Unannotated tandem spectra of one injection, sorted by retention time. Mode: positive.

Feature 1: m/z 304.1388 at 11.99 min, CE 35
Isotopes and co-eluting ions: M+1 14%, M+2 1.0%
116.1007 63
140.1129 61
158.1135 60
176.1445 45
188.0486 117
190.1428 61
204.1024 35
206.2216 48
208.0870 65
210.2121 30
212.1699 39
218.0456 108
224.1664 35
226.2219 51
230.1408 42
236.0907 195
238.1735 103
250.1332 81
254.0945 42
258.1700 999
268.1374 92
272.1317 67
286.1566 450
289.0485 30

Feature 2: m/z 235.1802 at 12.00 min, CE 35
86.0463 999
87.0882 56

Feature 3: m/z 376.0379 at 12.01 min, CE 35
307.9401 999
309.0265 57

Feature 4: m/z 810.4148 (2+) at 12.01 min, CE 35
308.1416 33
439.2155 31
665.8431 140
666.5466 110
679.7963 495
680.6174 420
722.5432 180
723.4511 38
727.9099 49
736.3308 999
737.0658 764
788.0452 236
788.9861 61
793.1095 118
793.9354 60
994.4078 56
995.4846 42
1065.5309 135
1066.4609 60
1164.4863 281
1165.4683 150
1166.5461 58
1221.5527 133
1222.5189 76
1223.6334 32

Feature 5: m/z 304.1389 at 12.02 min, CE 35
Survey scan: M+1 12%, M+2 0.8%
116.0738 52
140.0649 56
158.0602 64
176.1004 45
188.1062 103
190.1118 65
204.0749 43
206.1699 53
208.2026 66
210.1833 39
212.0900 35
218.1825 93
224.1993 34
226.0742 44
230.0784 51
236.1552 208
238.1590 95
250.2139 71
254.1014 46
258.1737 999
268.2081 94
272.1177 67
286.1392 458

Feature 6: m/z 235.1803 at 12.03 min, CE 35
86.0716 999
87.1295 54

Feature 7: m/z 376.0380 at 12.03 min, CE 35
307.9820 999
308.9039 77

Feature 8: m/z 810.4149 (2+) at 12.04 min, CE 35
665.8188 90
666.5573 94
680.0143 485
680.9341 74
722.6330 127
723.4965 31
727.7953 56
736.5677 999
737.4816 101
787.8223 95
788.5688 95
793.2886 50
794.0931 31
994.3859 41
1065.3799 79
1066.3721 43
1164.5128 198
1165.5403 108
1166.5459 35
1221.5007 92
1222.5490 48

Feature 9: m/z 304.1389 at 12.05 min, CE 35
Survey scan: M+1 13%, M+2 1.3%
116.0746 57
140.0925 50
141.9774 35
158.1528 60
176.0792 45
188.1053 107
190.1177 50
204.2590 35
206.1097 45
208.1955 75
210.1313 32
212.1587 35
218.2129 91
224.1337 38
226.1100 52
230.0898 41
236.0857 210
238.1609 88
250.1029 87
254.2098 36
258.1837 999
268.2078 100
272.1396 55
286.1194 459

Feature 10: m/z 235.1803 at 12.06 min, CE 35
86.0597 999
87.0779 52

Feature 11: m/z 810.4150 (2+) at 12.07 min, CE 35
308.2303 45
456.2571 31
666.1356 182
667.1005 33
679.9998 759
680.9614 128
722.3729 115
723.1166 106
727.6472 76
728.5773 34
736.3688 999
737.0618 751
788.1196 225
788.8957 34
793.1946 109
794.0773 53
994.3890 67
995.4191 34
1065.4453 103
1066.3889 65
1164.5159 278
1165.4819 185
1166.4965 42
1221.5746 113
1222.5283 91

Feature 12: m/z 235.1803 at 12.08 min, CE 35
86.0427 999
87.0579 57

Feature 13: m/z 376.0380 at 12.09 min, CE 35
307.9589 999
308.9467 65

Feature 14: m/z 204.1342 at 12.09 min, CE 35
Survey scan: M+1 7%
71.0818 62
134.0587 304
158.1385 999
159.1846 94
162.9630 154
180.9877 58

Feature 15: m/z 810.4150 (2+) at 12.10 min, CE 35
665.8446 120
679.9219 504
722.5933 141
727.6666 50
736.4797 999
788.0018 179
793.1283 75
801.6354 62
994.4180 58
1065.4282 104
1066.3960 33
1164.4465 248
1165.4822 65
1221.5721 116
1222.6440 34

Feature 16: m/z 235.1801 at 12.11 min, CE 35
86.0412 999
87.1124 54

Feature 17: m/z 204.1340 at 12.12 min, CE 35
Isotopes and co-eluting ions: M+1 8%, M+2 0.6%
117.0282 39
134.0714 324
158.1399 999
159.1695 110
162.9545 141
180.9257 63

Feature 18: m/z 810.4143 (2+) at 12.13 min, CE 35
666.0481 143
679.3474 41
679.9782 471
722.5676 147
727.5756 34
736.4522 999
787.9971 146
792.8218 50
793.4778 52
801.6463 64
994.3747 62
1065.3721 84
1164.4510 238
1165.4631 42
1221.4559 117
1222.5635 31

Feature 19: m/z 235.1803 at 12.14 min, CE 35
86.0446 999

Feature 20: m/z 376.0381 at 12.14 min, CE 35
307.9364 999
308.9110 80

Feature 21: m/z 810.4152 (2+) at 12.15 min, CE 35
308.3069 31
665.8453 70
666.5648 77
679.7936 288
680.4965 298
722.6212 157
723.5098 39
727.6829 44
736.5791 999
737.3957 145
788.1273 161
793.6143 66
994.3762 44
1065.5095 75
1066.4512 40
1164.5237 199
1165.6320 115
1166.6335 31
1221.5812 79
1222.5134 49

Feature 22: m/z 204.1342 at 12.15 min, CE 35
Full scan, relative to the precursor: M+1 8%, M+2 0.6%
70.8991 61
117.0959 32
134.0891 350
158.1105 999
162.9966 300
167.9965 31
180.9834 106

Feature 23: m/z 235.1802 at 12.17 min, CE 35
86.0201 999
218.1456 32

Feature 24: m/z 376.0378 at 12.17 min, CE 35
307.9553 999
308.9666 73

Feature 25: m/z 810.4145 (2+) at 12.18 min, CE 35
666.1014 150
666.9932 32
679.8062 326
680.4935 309
722.3777 84
723.1931 85
727.6709 52
736.5452 999
737.4125 132
787.8765 107
788.7070 78
793.5910 70
994.4033 41
1065.3579 90
1066.4036 46
1164.5443 181
1165.4768 122
1221.4985 94
1222.5750 56

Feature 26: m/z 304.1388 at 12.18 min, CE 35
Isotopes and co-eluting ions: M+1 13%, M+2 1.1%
116.0731 50
140.1841 62
158.0720 55
170.0873 31
176.0035 46
188.0547 112
190.1020 53
204.2262 41
206.1526 44
208.0739 50
210.1405 34
211.9976 35
218.1917 75
226.0875 35
230.1830 47
236.0659 185
238.1884 99
250.1947 76
254.0987 49
258.1616 999
268.1335 85
272.1321 55
286.1313 449

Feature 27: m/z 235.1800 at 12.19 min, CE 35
86.0342 999
87.0709 50

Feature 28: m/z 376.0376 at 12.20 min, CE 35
307.9712 999
308.8918 75

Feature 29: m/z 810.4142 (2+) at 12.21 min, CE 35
308.1230 31
665.8160 132
666.4499 58
679.9209 679
722.5054 174
727.6963 65
735.7436 45
736.3563 999
736.9619 230
787.8467 171
788.5282 43
793.1336 127
801.3582 53
994.4031 60
1065.4298 139
1066.5215 30
1164.5165 300
1165.6317 72
1221.4749 142
1222.5789 42

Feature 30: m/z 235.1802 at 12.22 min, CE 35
86.0493 999
87.0525 44

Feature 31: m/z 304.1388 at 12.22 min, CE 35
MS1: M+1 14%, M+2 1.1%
97.9917 36
116.0575 66
140.0542 69
142.1322 42
158.1080 64
170.1145 36
176.1566 54
178.1729 40
188.1526 122
190.0968 61
204.1678 50
206.1473 48
208.1660 62
210.2012 37
212.0966 35
218.0497 105
224.2360 31
226.1417 51
230.1003 32
236.0531 192
237.0689 33
238.1685 85
250.1266 80
254.1916 42
258.2070 999
259.2386 132
268.1399 100
272.1547 69
286.1573 394
287.2371 67

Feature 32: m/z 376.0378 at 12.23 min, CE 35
307.9451 999
308.9465 40

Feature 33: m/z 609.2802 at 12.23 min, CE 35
195.0696 167
236.2268 77
365.2422 133
366.2559 44
368.2155 109
395.2382 167
396.3567 65
397.2763 999
398.2952 193
434.2165 34
436.1336 136
437.2328 30
448.2369 918
449.2672 209
577.2596 240
578.3248 79
592.2117 36

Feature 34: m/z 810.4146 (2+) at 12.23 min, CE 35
666.0067 178
679.8228 492
680.4939 98
722.5057 150
727.9435 51
736.5015 999
788.0582 202
793.1234 68
801.7021 61
994.4428 51
1065.4540 112
1164.5724 280
1165.5308 65
1221.5376 121
1222.6069 43

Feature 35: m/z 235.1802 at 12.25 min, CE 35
86.0245 999
87.0454 53

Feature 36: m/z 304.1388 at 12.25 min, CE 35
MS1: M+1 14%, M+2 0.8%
98.0005 37
116.0644 62
140.1570 63
142.0988 37
158.1515 60
176.0961 62
188.0948 123
190.1337 52
204.2021 40
206.0351 39
208.1823 71
210.0978 42
212.1552 50
218.2395 96
224.1015 41
226.1623 45
230.2024 40
236.1117 185
237.0927 32
238.1694 90
240.1845 37
250.0851 66
254.2160 51
258.1806 999
259.2664 113
268.1826 96
272.1564 82
286.1505 440
287.2109 62

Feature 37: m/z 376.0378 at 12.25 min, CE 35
307.9860 999

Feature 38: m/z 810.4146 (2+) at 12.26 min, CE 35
308.2177 31
666.0235 197
679.7938 491
680.4083 148
722.6274 180
727.5975 55
736.3527 999
736.9788 252
788.0503 236
792.8271 60
793.4987 94
802.0327 43
994.3779 64
1065.4822 161
1066.4183 31
1164.4989 311
1165.5938 108
1221.5322 130
1222.6376 42

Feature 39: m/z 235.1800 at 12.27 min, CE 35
86.0638 999
87.1339 54

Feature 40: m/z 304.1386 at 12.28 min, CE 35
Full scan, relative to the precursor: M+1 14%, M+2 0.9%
98.1097 32
116.0736 58
140.1629 63
142.0801 33
158.0750 57
170.1661 38
176.1150 53
188.1121 151
190.0550 55
204.1257 42
206.1576 60
208.1186 66
210.1985 35
212.1570 38
218.1662 101
224.2560 33
226.1188 42
230.1811 38
236.0578 202
237.1536 33
238.2520 90
240.2271 31
250.1342 80
254.1996 44
258.1699 999
259.2260 129
268.1753 104
272.0794 81
286.1426 449
287.1691 76
288.9815 32

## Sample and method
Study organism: Cucurbita maxima
Instrument: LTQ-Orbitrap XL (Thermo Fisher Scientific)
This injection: organism: Cucurbita maxima; tissue: fruit; isolate: KDRI2022_SE67_CM0001
Data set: LC-MS analysis of boiled squash
